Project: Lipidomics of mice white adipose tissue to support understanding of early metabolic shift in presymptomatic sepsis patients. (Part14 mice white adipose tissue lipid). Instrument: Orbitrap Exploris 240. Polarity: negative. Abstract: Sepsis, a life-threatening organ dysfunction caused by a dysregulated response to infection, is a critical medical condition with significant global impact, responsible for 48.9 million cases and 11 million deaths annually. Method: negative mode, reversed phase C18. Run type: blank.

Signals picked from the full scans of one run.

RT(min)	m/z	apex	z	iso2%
6.18	976.133	4.6e4	1	80
6.18	997.047	3.3e4	-	-
6.18	381.859	3.0e4	-	-
6.19	306.919	3.2e4	-	-
6.19	208.937	3.1e4	-	-
6.20	291.200	3.6e4	-	-
6.20	437.814	2.8e4	-	-
6.20	514.893	2.6e4	-	-
6.20	680.756	2.5e4	-	-
6.22	328.881	2.7e4	-	-
6.24	768.792	3.6e4	-	-
6.24	722.795	2.9e4	-	-
6.24	222.028	2.2e4	-	-
6.25	687.774	3.0e4	-	-
6.25	313.856	2.6e4	-	-
6.25	207.919	2.4e4	-	-
6.26	644.788	2.9e4	-	-
6.26	411.881	2.2e4	-	-
6.27	247.983	2.4e4	-	-
6.27	634.761	2.4e4	-	-
6.28	316.948	2.5e4	-	-
6.28	660.825	2.5e4	-	-
6.29	222.811	3.3e4	-	-
6.29	329.085	2.3e4	-	-
6.29	320.875	2.2e4	-	-
6.30	250.980	4.5e4	-	-
6.30	233.931	3.3e4	-	-
6.30	279.857	3.1e4	-	-
6.30	384.161	3.0e4	-	-
6.30	304.870	2.7e4	-	-
6.32	223.848	2.6e4	-	-
6.32	303.913	2.4e4	-	-
6.32	256.940	2.2e4	-	-
6.32	309.895	2.2e4	-	-
6.33	354.913	2.3e4	-	-
6.34	588.820	3.2e4	-	-
6.34	280.904	2.9e4	-	-
6.34	395.909	2.7e4	-	-
6.34	259.897	2.6e4	-	-
6.34	309.174	2.5e4	-	-
